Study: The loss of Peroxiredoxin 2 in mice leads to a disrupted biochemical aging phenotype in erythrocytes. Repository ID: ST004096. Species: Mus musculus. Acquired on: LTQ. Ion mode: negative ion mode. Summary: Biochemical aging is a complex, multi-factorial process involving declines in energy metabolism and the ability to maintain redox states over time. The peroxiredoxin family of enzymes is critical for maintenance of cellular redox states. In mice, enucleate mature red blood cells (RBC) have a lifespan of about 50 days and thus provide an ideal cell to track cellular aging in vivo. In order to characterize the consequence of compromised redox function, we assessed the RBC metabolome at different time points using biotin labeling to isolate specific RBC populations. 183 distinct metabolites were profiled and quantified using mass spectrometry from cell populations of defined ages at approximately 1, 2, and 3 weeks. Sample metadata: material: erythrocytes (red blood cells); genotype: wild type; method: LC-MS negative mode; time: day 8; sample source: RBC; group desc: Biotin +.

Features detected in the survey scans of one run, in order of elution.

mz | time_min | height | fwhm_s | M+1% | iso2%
316.4 | 2.47 | 2.2e3 | 5 | - | -
126.2 | 2.48 | 1.1e4 | 2 | - | -
194.3 | 2.48 | 4.4e3 | 7 | - | -
266.6 | 2.48 | 1.8e3 | 5 | - | -
330.5 | 2.48 | 1.4e3 | 5 | - | -
272.1 | 2.49 | 5.3e3 | 2 | - | -
315.5 | 2.49 | 1.7e3 | 4 | - | -
246.2 | 2.49 | 1.3e3 | 8 | - | -
286.4 | 2.49 | 1.4e3 | 7 | - | -
363.2 | 2.50 | 1.7e3 | 7 | - | -
237.1 | 2.51 | 2.3e3 | 5 | - | -
313.2 | 2.52 | 1.8e3 | 3 | - | -
242.4 | 2.52 | 1.8e3 | 7 | - | -
372.8 | 2.52 | 1.7e3 | 16 | - | -
258.5 | 2.52 | 1.3e3 | 3 | - | -
326.7 | 2.52 | 1.8e3 | 3 | - | -
314.9 | 2.52 | 1.4e3 | 12 | - | -
427.3 | 2.53 | 5.7e3 | 2 | 25 | -
148.1 | 2.54 | 8.2e3 | 2 | - | -
244.5 | 2.54 | 3.1e3 | 5 | - | -
328.8 | 2.54 | 2.7e3 | 13 | - | -
160.2 | 2.54 | 1.8e3 | 15 | - | -
267.2 | 2.55 | 1.9e3 | 5 | - | -
260.8 | 2.55 | 1.5e3 | 5 | - | -
144.3 | 2.56 | 3.9e3 | 4 | - | -
386.4 | 2.56 | 1.5e3 | 3 | - | -
356.5 | 2.57 | 1.4e3 | 3 | - | -
156.4 | 2.58 | 3.5e3 | 4 | - | -
357.0 | 2.59 | 2.5e3 | 2 | - | -
327.0 | 2.59 | 1.5e3 | 5 | - | -
240.1 | 2.59 | 1.4e3 | 5 | - | -
313.0 | 2.59 | 2.3e3 | 5 | - | -
417.9 | 2.59 | 1.7e3 | 3 | - | -
400.6 | 2.59 | 1.4e3 | 3 | - | -
266.6 | 2.60 | 1.6e3 | 3 | - | -
338.6 | 2.60 | 1.4e3 | 9 | - | -
389.1 | 2.62 | 2.7e3 | 1 | 35 | -
326.5 | 2.62 | 1.6e3 | 4 | - | -
202.3 | 2.62 | 1.5e3 | 9 | - | -
372.5 | 2.62 | 2.1e3 | 7 | - | -
316.5 | 2.62 | 2.0e3 | 7 | - | -
590.7 | 2.62 | 1.3e3 | 4 | - | -
280.5 | 2.63 | 2.4e3 | 6 | - | -
329.0 | 2.64 | 2.5e3 | 7 | - | -
194.2 | 2.65 | 4.9e3 | 5 | - | -
342.9 | 2.65 | 1.5e3 | 6 | - | -
298.4 | 2.65 | 1.4e3 | 4 | - | -
286.6 | 2.66 | 3.8e3 | 4 | - | -
330.4 | 2.66 | 2.1e3 | 9 | - | -
226.4 | 2.67 | 1.6e3 | 5 | - | -
417.2 | 2.68 | 2.6e3 | 2 | - | -
471.4 | 2.68 | 4.7e3 | 2 | 30 | -
237.1 | 2.68 | 2.9e3 | 5 | - | -
424.4 | 2.68 | 1.3e3 | 2 | - | -
334.6 | 2.69 | 2.3e3 | 17 | - | -
206.2 | 2.69 | 1.8e3 | 5 | - | -
350.6 | 2.70 | 2.0e3 | 5 | - | -
363.1 | 2.70 | 1.7e3 | 9 | - | -
187.1 | 2.71 | 7.8e3 | 3 | - | -
338.5 | 2.71 | 1.9e3 | 3 | - | -
328.0 | 2.71 | 1.7e3 | 8 | - | -
367.1 | 2.71 | 3.2e3 | 4 | 38 | 30
372.8 | 2.71 | 2.5e3 | 6 | - | -
326.7 | 2.74 | 1.7e3 | 10 | - | -
203.0 | 2.75 | 5.8e3 | 3 | - | -
238.2 | 2.75 | 4.3e3 | 2 | - | -
330.5 | 2.75 | 2.0e3 | 10 | - | -
300.3 | 2.75 | 1.4e3 | 8 | - | -
266.4 | 2.75 | 1.5e3 | 6 | - | -
177.1 | 2.76 | 7.2e3 | 3 | - | -
328.8 | 2.76 | 3.1e3 | 6 | - | -
272.8 | 2.76 | 1.8e3 | 3 | - | -
265.2 | 2.76 | 1.5e3 | 4 | - | -
178.2 | 2.78 | 1.4e4 | 2 | - | -
362.9 | 2.78 | 1.4e3 | 4 | - | -
439.7 | 2.78 | 1.5e3 | 2 | - | -
191.1 | 2.79 | 3.1e3 | 2 | - | -
418.3 | 2.79 | 1.9e3 | 2 | - | -
373.6 | 2.79 | 1.6e3 | 9 | - | -
286.8 | 2.81 | 1.6e3 | 8 | - | -
194.9 | 2.81 | 6.8e3 | 23 | - | -
515.3 | 2.81 | 6.4e3 | 1 | 18 | 17
413.3 | 2.81 | 5.8e3 | 2 | 25 | 12
412.4 | 2.81 | 2.0e3 | 3 | - | -
435.3 | 2.81 | 1.6e3 | 2 | - | -
434.2 | 2.81 | 1.4e3 | 3 | - | -
540.7 | 2.81 | 1.4e3 | 4 | - | -
282.3 | 2.83 | 3.1e3 | 34 | - | -
315.4 | 2.83 | 1.4e3 | 3 | - | -
228.2 | 2.84 | 4.5e3 | 6 | - | -
333.7 | 2.84 | 1.3e3 | 5 | - | -
635.0 | 2.84 | 1.4e3 | 3 | - | -
250.5 | 2.85 | 3.0e3 | 7 | - | -
312.5 | 2.85 | 2.6e3 | 13 | - | -
417.9 | 2.85 | 1.4e3 | 3 | - | -
228.9 | 2.86 | 8.1e3 | 38 | - | -
250.8 | 2.86 | 4.5e3 | 17 | 23 | -
266.9 | 2.86 | 2.0e3 | 4 | - | -
204.2 | 2.86 | 1.5e3 | 6 | - | -
574.1 | 2.86 | 1.3e3 | 1 | - | -
243.1 | 2.87 | 3.4e3 | 6 | - | -
270.2 | 2.87 | 2.7e3 | 3 | - | -
316.4 | 2.87 | 1.9e3 | 13 | - | -
308.4 | 2.87 | 1.3e3 | 4 | - | -
326.9 | 2.87 | 2.0e3 | 3 | - | -
311.3 | 2.87 | 1.9e3 | 15 | - | -
223.0 | 2.88 | 8.8e3 | 2 | 20 | -
284.2 | 2.88 | 6.2e3 | 5 | - | -
285.1 | 2.88 | 4.5e3 | 2 | - | -
502.8 | 2.88 | 1.5e3 | 2 | - | -
298.1 | 2.89 | 2.2e3 | 4 | - | -
222.3 | 2.89 | 1.7e3 | 3 | - | -
504.6 | 2.89 | 1.7e3 | 3 | - | -
179.0 | 2.89 | 1.4e4 | 96 | - | -
639.9 | 2.89 | 3.7e3 | 4 | - | -
372.1 | 2.89 | 2.8e3 | 3 | - | -
274.3 | 2.89 | 2.1e3 | 3 | - | -
373.3 | 2.89 | 2.1e3 | 3 | - | -
328.5 | 2.89 | 2.1e3 | 7 | - | -
267.3 | 2.89 | 1.9e3 | 3 | - | -
325.2 | 2.89 | 1.6e3 | 4 | - | -
643.9 | 2.89 | 1.5e3 | 4 | - | -
824.3 | 2.89 | 1.3e3 | 3 | - | -
421.1 | 2.90 | 1.1e4 | 3 | 19 | -
258.4 | 2.90 | 1.0e4 | 3 | - | -
236.0 | 2.90 | 9.3e3 | 2 | - | -
246.8 | 2.90 | 3.9e3 | 2 | 27 | -
642.0 | 2.90 | 3.9e3 | 3 | 28 | -
257.2 | 2.90 | 3.7e3 | 5 | - | -
296.1 | 2.90 | 3.5e3 | 2 | - | -
494.9 | 2.90 | 3.4e3 | 3 | 21 | -
423.1 | 2.90 | 3.4e3 | 2 | - | -
238.2 | 2.90 | 3.3e3 | 2 | - | -
821.0 | 2.90 | 2.9e3 | 3 | 56 | -
310.6 | 2.90 | 2.8e3 | 3 | - | -
440.2 | 2.90 | 2.7e3 | 3 | - | -
656.5 | 2.90 | 1.9e3 | 4 | - | -
823.0 | 2.90 | 1.6e3 | 3 | - | -
981.1 | 2.90 | 1.4e3 | 3 | - | -
442.8 | 2.90 | 1.4e3 | 3 | - | -
994.7 | 2.90 | 1.4e3 | 3 | - | -
419.1 | 2.91 | 1.5e4 | 3 | 26 | -
234.0 | 2.91 | 1.5e4 | 2 | 13 | -
259.1 | 2.91 | 1.4e4 | 3 | - | -
194.5 | 2.91 | 3.4e3 | 3 | - | -
262.7 | 2.91 | 1.9e3 | 3 | - | -
391.0 | 2.91 | 1.7e3 | 2 | - | -
178.2 | 2.92 | 1.1e4 | 4 | - | -
413.2 | 2.92 | 4.2e3 | 3 | 34 | 16
385.0 | 2.92 | 2.2e3 | 4 | - | -
282.0 | 2.92 | 1.1e4 | 4 | - | -
413.4 | 2.92 | 2.5e3 | 4 | - | -
142.4 | 2.92 | 2.3e3 | 3 | - | -
860.9 | 2.92 | 1.8e3 | 3 | - | -
862.7 | 2.92 | 1.3e3 | 4 | - | -
299.1 | 2.93 | 1.6e3 | 5 | - | -
559.4 | 2.94 | 5.2e3 | 2 | - | -
144.3 | 2.94 | 3.9e3 | 14 | - | -
365.4 | 2.94 | 3.2e3 | 5 | - | -
367.7 | 2.94 | 1.6e3 | 3 | - | -
502.5 | 2.94 | 1.5e3 | 5 | - | -
381.4 | 2.95 | 1.4e3 | 6 | - | -
259.9 | 2.95 | 1.4e3 | 2 | - | -
623.4 | 2.97 | 1.4e3 | 3 | 43 | -
424.1 | 2.97 | 1.3e3 | 2 | - | -
132.2 | 2.98 | 4.2e3 | 30 | - | -
202.3 | 2.98 | 3.9e3 | 3 | - | -
189.1 | 2.98 | 3.8e3 | 3 | - | -
356.8 | 2.98 | 2.0e3 | 6 | - | -
367.3 | 2.98 | 1.5e3 | 5 | - | -
156.3 | 2.99 | 2.6e3 | 11 | - | -
267.1 | 2.99 | 2.3e3 | 10 | - | -
338.6 | 2.99 | 1.9e3 | 2 | - | -
440.5 | 2.99 | 1.5e3 | 10 | - | -
330.8 | 3.01 | 1.9e3 | 7 | - | -
343.2 | 3.02 | 1.4e3 | 4 | - | -
366.3 | 3.02 | 1.4e3 | 2 | - | -
452.7 | 3.02 | 1.3e3 | 4 | - | -
342.4 | 3.02 | 1.4e3 | 3 | - | -
328.0 | 3.02 | 1.4e3 | 6 | - | -
228.9 | 3.03 | 1.0e4 | 11 | - | -
194.2 | 3.03 | 3.0e3 | 7 | - | -
268.2 | 3.03 | 2.7e3 | 3 | - | -
412.6 | 3.03 | 1.6e3 | 4 | - | -
144.3 | 3.04 | 5.3e3 | 11 | - | -
238.8 | 3.04 | 1.4e3 | 4 | - | -
603.3 | 3.05 | 3.9e3 | 2 | 31 | -
372.9 | 3.05 | 2.3e3 | 8 | - | -
333.8 | 3.05 | 1.7e3 | 5 | - | -
286.3 | 3.05 | 1.4e3 | 4 | - | -
272.8 | 3.05 | 1.8e3 | 5 | - | -
618.6 | 3.05 | 1.5e3 | 1 | - | -
328.6 | 3.06 | 2.2e3 | 4 | - | -
330.4 | 3.06 | 2.1e3 | 10 | - | -
286.8 | 3.06 | 1.6e3 | 5 | - | -
404.4 | 3.06 | 1.5e3 | 3 | 29 | -
313.3 | 3.06 | 1.5e3 | 3 | - | -
311.2 | 3.07 | 5.0e3 | 3 | - | -
250.8 | 3.07 | 3.9e3 | 10 | - | -
324.8 | 3.07 | 1.5e3 | 14 | - | -
374.1 | 3.07 | 1.5e3 | 5 | - | -
312.4 | 3.08 | 3.4e3 | 6 | - | -
299.3 | 3.08 | 1.4e3 | 18 | - | -
228.2 | 3.08 | 1.1e4 | 2 | - | -
287.4 | 3.08 | 4.5e3 | 4 | - | -
312.2 | 3.08 | 2.6e3 | 3 | - | -
334.6 | 3.09 | 2.7e3 | 9 | 24 | -
444.1 | 3.09 | 1.4e3 | 4 | - | -
331.3 | 3.09 | 1.4e3 | 2 | - | -
385.1 | 3.10 | 3.3e3 | 2 | - | -
350.5 | 3.10 | 1.8e3 | 5 | - | -
386.2 | 3.10 | 1.6e3 | 2 | - | -
373.7 | 3.10 | 1.4e3 | 6 | - | -
252.5 | 3.11 | 1.6e3 | 8 | - | -
314.7 | 3.11 | 1.4e3 | 9 | - | -
592.2 | 3.12 | 1.7e3 | 2 | - | -
328.9 | 3.13 | 3.5e3 | 15 | 35 | -
287.7 | 3.13 | 1.6e4 | 2 | - | -
289.8 | 3.13 | 1.3e4 | 2 | 19 | 6
462.1 | 3.13 | 1.0e4 | 2 | 22 | 19
303.6 | 3.13 | 1.0e4 | 2 | - | -
305.7 | 3.13 | 7.0e3 | 2 | 34 | -
511.0 | 3.13 | 5.5e3 | 2 | 20 | -
280.0 | 3.13 | 3.6e3 | 2 | - | -
286.9 | 3.13 | 3.1e3 | 3 | - | -
278.1 | 3.13 | 3.0e3 | 3 | - | -
773.7 | 3.13 | 2.6e3 | 2 | - | -
775.8 | 3.13 | 2.6e3 | 3 | 41 | -
216.4 | 3.13 | 1.7e3 | 7 | - | -
509.0 | 3.14 | 1.0e4 | 3 | 20 | -
305.0 | 3.14 | 8.4e3 | 4 | - | -
289.1 | 3.14 | 7.0e3 | 2 | - | -
325.8 | 3.14 | 6.3e3 | 4 | - | -
327.9 | 3.14 | 5.8e3 | 4 | - | -
507.0 | 3.14 | 5.7e3 | 3 | 45 | -
775.0 | 3.14 | 1.9e3 | 2 | - | -
302.1 | 3.14 | 1.9e3 | 4 | - | -
339.2 | 3.14 | 1.7e3 | 12 | - | -
648.5 | 3.14 | 1.3e3 | 2 | - | -
303.0 | 3.15 | 4.3e3 | 4 | - | -
484.1 | 3.15 | 2.0e3 | 3 | - | -
341.7 | 3.15 | 1.7e3 | 3 | - | -
778.8 | 3.15 | 1.3e3 | 3 | - | -
385.1 | 3.16 | 5.7e3 | 2 | 31 | -
409.6 | 3.16 | 2.1e3 | 3 | 44 | -
192.1 | 3.16 | 2.0e3 | 4 | - | -
431.1 | 3.16 | 1.5e3 | 3 | 46 | -
327.0 | 3.16 | 2.5e3 | 4 | - | -
411.8 | 3.16 | 1.6e3 | 3 | - | -
315.2 | 3.16 | 1.6e3 | 4 | - | -
330.3 | 3.16 | 1.6e3 | 5 | - | -
251.4 | 3.16 | 1.3e3 | 4 | - | -
274.9 | 3.17 | 1.9e3 | 21 | - | -
372.5 | 3.18 | 2.6e3 | 4 | - | -
462.2 | 3.19 | 7.9e3 | 2 | - | -
440.1 | 3.20 | 1.9e3 | 7 | - | -
502.4 | 3.20 | 1.8e3 | 3 | - | -
567.0 | 3.20 | 1.6e3 | 3 | 53 | -
272.3 | 3.20 | 1.6e3 | 12 | - | -
340.7 | 3.21 | 1.5e3 | 4 | - | -
274.2 | 3.21 | 1.4e3 | 8 | - | -
463.2 | 3.22 | 1.9e3 | 3 | - | -
220.2 | 3.22 | 1.7e3 | 5 | - | -
298.3 | 3.22 | 1.7e3 | 10 | - | -
246.2 | 3.22 | 1.9e3 | 5 | - | -
329.7 | 3.23 | 1.8e3 | 2 | - | -
396.6 | 3.23 | 1.3e3 | 2 | - | -
385.1 | 3.24 | 3.0e3 | 2 | - | -
691.4 | 3.24 | 2.8e3 | 2 | 43 | -
266.6 | 3.24 | 2.6e3 | 9 | - | -
280.5 | 3.24 | 2.4e3 | 4 | - | -
192.2 | 3.24 | 1.8e3 | 4 | - | -
350.6 | 3.25 | 1.8e3 | 2 | 26 | -
293.1 | 3.25 | 1.8e3 | 5 | - | -
216.2 | 3.25 | 1.6e3 | 4 | - | -
197.0 | 3.26 | 7.5e3 | 3 | - | -
330.1 | 3.26 | 2.7e3 | 2 | - | -
300.4 | 3.26 | 1.7e3 | 11 | - | -
458.6 | 3.26 | 1.4e3 | 6 | - | -
202.2 | 3.27 | 5.7e3 | 3 | - | -
261.1 | 3.27 | 2.0e3 | 11 | - | -
456.4 | 3.27 | 1.9e3 | 6 | - | -
234.1 | 3.27 | 1.7e3 | 6 | - | -
434.6 | 3.27 | 1.6e3 | 5 | - | -
338.3 | 3.27 | 1.3e3 | 8 | - | -
433.3 | 3.27 | 1.3e3 | 4 | - | -
144.3 | 3.28 | 5.0e3 | 6 | - | -
267.1 | 3.28 | 2.8e3 | 18 | - | -
324.9 | 3.28 | 1.8e3 | 6 | - | -
156.3 | 3.29 | 3.2e3 | 8 | - | -
250.3 | 3.29 | 2.3e3 | 3 | - | -
288.7 | 3.29 | 1.6e3 | 4 | - | -
496.8 | 3.29 | 1.4e3 | 2 | - | -
240.1 | 3.29 | 5.5e3 | 2 | - | -
301.0 | 3.29 | 2.8e3 | 22 | - | -
247.0 | 3.29 | 2.2e3 | 2 | - | -
427.9 | 3.29 | 2.0e3 | 2 | - | -
647.1 | 3.29 | 1.7e3 | 3 | - | -
372.8 | 3.30 | 3.6e3 | 10 | - | -
418.6 | 3.30 | 1.8e3 | 6 | - | -
371.4 | 3.30 | 1.4e3 | 6 | - | -
296.5 | 3.32 | 1.7e3 | 6 | - | -
735.2 | 3.32 | 1.4e3 | 4 | - | -
250.6 | 3.32 | 5.0e3 | 5 | - | -
316.6 | 3.32 | 3.3e3 | 19 | - | -
280.5 | 3.32 | 2.6e3 | 5 | - | -
400.8 | 3.32 | 2.0e3 | 8 | - | -
361.1 | 3.32 | 1.5e3 | 3 | - | -
517.5 | 3.32 | 1.3e3 | 8 | - | -
360.6 | 3.33 | 1.6e3 | 4 | - | -
304.2 | 3.33 | 1.5e3 | 4 | - | -
315.9 | 3.33 | 1.3e3 | 5 | - | -
328.1 | 3.34 | 2.7e3 | 4 | - | -
372.5 | 3.34 | 2.5e3 | 6 | - | -
456.5 | 3.34 | 1.7e3 | 5 | - | -
194.3 | 3.35 | 3.5e3 | 7 | - | -
330.7 | 3.35 | 3.1e3 | 5 | - | -
343.0 | 3.35 | 1.7e3 | 5 | - | -
338.7 | 3.35 | 1.5e3 | 2 | - | -
448.6 | 3.35 | 1.4e3 | 4 | - | -
477.7 | 3.35 | 1.4e3 | 4 | - | -
461.3 | 3.35 | 1.3e3 | 3 | - | -
208.1 | 3.35 | 5.7e3 | 2 | - | -
331.1 | 3.35 | 2.4e3 | 5 | - | -
235.0 | 3.35 | 1.9e3 | 5 | - | -
406.5 | 3.35 | 1.6e3 | 4 | - | -
286.6 | 3.36 | 2.4e3 | 4 | - | -
341.0 | 3.36 | 1.4e3 | 8 | - | -
518.6 | 3.36 | 1.4e3 | 1 | - | -
402.1 | 3.36 | 1.3e3 | 8 | - | -
467.6 | 3.36 | 1.3e3 | 3 | - | -
252.1 | 3.37 | 6.4e3 | 3 | - | -
311.3 | 3.37 | 2.5e3 | 15 | - | -
363.3 | 3.37 | 1.8e3 | 31 | - | -
142.2 | 3.38 | 5.2e3 | 2 | - | -
326.0 | 3.38 | 1.5e3 | 6 | - | -
363.4 | 3.38 | 1.4e3 | 5 | - | -
303.5 | 3.38 | 1.4e3 | 5 | - | -
432.4 | 3.38 | 1.4e3 | 4 | - | -
350.5 | 3.39 | 2.2e3 | 6 | - | -
356.7 | 3.40 | 3.0e3 | 15 | 37 | -
779.6 | 3.40 | 2.4e3 | 3 | 38 | -
382.6 | 3.40 | 1.3e3 | 4 | - | -
460.3 | 3.41 | 1.6e3 | 3 | - | -
359.2 | 3.41 | 1.5e3 | 2 | - | -
664.5 | 3.41 | 1.4e3 | 4 | - | -
500.4 | 3.41 | 1.4e3 | 3 | - | -
313.0 | 3.41 | 5.9e3 | 2 | 32 | -
370.7 | 3.41 | 1.8e3 | 2 | - | -
349.0 | 3.41 | 1.6e3 | 3 | - | -
384.5 | 3.41 | 1.5e3 | 2 | - | -
546.0 | 3.41 | 1.5e3 | 2 | - | -
350.1 | 3.41 | 1.5e3 | 4 | - | -
350.9 | 3.42 | 1.5e3 | 9 | - | -
332.7 | 3.42 | 1.4e3 | 2 | - | -
432.2 | 3.43 | 6.1e3 | 2 | 30 | 27
371.9 | 3.44 | 1.6e3 | 13 | - | -
490.6 | 3.44 | 1.6e3 | 3 | - | -
296.3 | 3.44 | 1.5e3 | 15 | - | -
236.1 | 3.44 | 1.4e3 | 5 | - | -
240.2 | 3.44 | 3.4e3 | 5 | - | -
373.5 | 3.44 | 1.6e3 | 11 | - | -
462.4 | 3.45 | 1.8e3 | 3 | - | -
437.7 | 3.45 | 1.6e3 | 4 | - | -
250.2 | 3.46 | 2.2e3 | 8 | - | -
363.2 | 3.46 | 2.0e3 | 5 | - | -
456.4 | 3.46 | 1.9e3 | 10 | - | -
237.0 | 3.46 | 1.8e3 | 9 | - | -
338.2 | 3.46 | 1.7e3 | 6 | - | -
339.4 | 3.46 | 1.7e3 | 9 | - | -
224.1 | 3.46 | 1.6e3 | 7 | - | -
424.6 | 3.46 | 1.4e3 | 5 | - | -
154.2 | 3.47 | 3.7e3 | 3 | - | -
326.5 | 3.47 | 2.7e3 | 2 | - | -
455.9 | 3.47 | 2.1e3 | 8 | - | -
504.7 | 3.47 | 1.4e3 | 3 | - | -
333.6 | 3.48 | 2.2e3 | 5 | - | -
160.2 | 3.48 | 1.8e3 | 11 | - | -
342.5 | 3.48 | 1.6e3 | 3 | - | -
352.8 | 3.48 | 1.5e3 | 7 | - | -
823.6 | 3.48 | 1.4e3 | 1 | - | -
136.2 | 3.48 | 7.6e3 | 32 | - | -
272.9 | 3.49 | 2.4e3 | 7 | - | -
258.4 | 3.49 | 2.2e3 | 6 | - | -
192.1 | 3.49 | 1.9e3 | 7 | - | -
578.0 | 3.49 | 1.3e3 | 3 | - | -
300.6 | 3.50 | 2.7e3 | 7 | - | -
315.2 | 3.50 | 2.0e3 | 9 | - | -
525.2 | 3.50 | 1.7e3 | 3 | - | -
301.8 | 3.50 | 1.6e3 | 2 | - | -
329.7 | 3.50 | 1.6e3 | 9 | - | -
470.4 | 3.51 | 1.6e3 | 3 | - | -
432.4 | 3.51 | 1.4e3 | 4 | - | -
294.2 | 3.51 | 1.3e3 | 6 | - | -
431.3 | 3.51 | 1.9e3 | 2 | - | -
518.4 | 3.51 | 1.7e3 | 5 | - | -
547.9 | 3.51 | 1.3e3 | 2 | - | -
492.4 | 3.51 | 1.3e3 | 5 | - | -
160.3 | 3.52 | 1.9e3 | 5 | - | -
291.0 | 3.52 | 1.3e3 | 3 | - | -
